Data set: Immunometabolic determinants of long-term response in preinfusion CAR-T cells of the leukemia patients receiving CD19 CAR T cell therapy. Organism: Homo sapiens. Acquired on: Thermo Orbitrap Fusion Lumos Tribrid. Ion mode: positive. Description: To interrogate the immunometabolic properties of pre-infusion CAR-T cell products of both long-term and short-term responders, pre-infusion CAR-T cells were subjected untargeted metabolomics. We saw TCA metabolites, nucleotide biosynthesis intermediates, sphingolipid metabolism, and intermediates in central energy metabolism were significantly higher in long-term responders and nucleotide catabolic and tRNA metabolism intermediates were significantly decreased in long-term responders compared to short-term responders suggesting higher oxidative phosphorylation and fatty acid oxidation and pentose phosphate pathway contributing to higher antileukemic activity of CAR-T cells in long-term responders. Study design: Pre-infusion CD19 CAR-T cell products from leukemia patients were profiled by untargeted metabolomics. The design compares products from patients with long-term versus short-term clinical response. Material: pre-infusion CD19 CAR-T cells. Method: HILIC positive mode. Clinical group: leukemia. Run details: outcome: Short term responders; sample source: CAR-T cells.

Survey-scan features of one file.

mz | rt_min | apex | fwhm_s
83.0603 | 5.65 | 5.5e5 | 8
503.9085 | 5.65 | 2.0e5 | 8
257.9554 | 5.65 | 1.5e5 | 8
258.9756 | 5.65 | 1.3e5 | 7
581.8858 | 5.65 | 1.3e5 | 8
270.9759 | 5.65 | 9.2e4 | 6
152.0706 | 5.66 | 4.7e5 | 7
81.0446 | 5.66 | 2.7e5 | 17
170.1287 | 5.66 | 2.1e5 | 11
197.1284 | 5.67 | 1.2e5 | 30
166.0862 | 5.67 | 9.8e4 | 6
364.1423 | 5.68 | 1.1e5 | 6
131.1178 | 5.68 | 6.1e5 | 5
337.1427 | 5.68 | 4.8e5 | 5
122.0811 | 5.68 | 2.2e5 | 5
408.1798 | 5.68 | 2.1e5 | 5
111.0552 | 5.68 | 2.0e5 | 23
178.9863 | 5.68 | 1.2e5 | 6
199.0090 | 5.68 | 1.1e5 | 7
182.1087 | 5.68 | 1.1e5 | 6
328.1236 | 5.68 | 1.1e5 | 5
506.2163 | 5.68 | 1.0e5 | 4
182.0812 | 5.68 | 9.3e4 | 7
479.2168 | 5.68 | 9.0e4 | 4
130.1590 | 5.69 | 8.3e5 | 12
122.0964 | 5.69 | 6.8e5 | 17
97.0759 | 5.69 | 3.8e5 | 5
87.0916 | 5.69 | 3.3e5 | 14
207.0175 | 5.69 | 2.7e5 | 5
165.9909 | 5.69 | 1.6e5 | 4
247.0939 | 5.69 | 1.6e5 | 8
194.9974 | 5.69 | 1.3e5 | 5
209.0129 | 5.69 | 1.2e5 | 5
310.1147 | 5.69 | 9.7e4 | 24
193.0019 | 5.70 | 3.1e5 | 5
359.1246 | 5.70 | 1.6e5 | 3
80.9478 | 5.70 | 1.4e5 | 4
178.2859 | 5.70 | 1.4e5 | 3
200.9682 | 5.70 | 9.0e4 | 4
176.1394 | 5.71 | 2.6e5 | 6
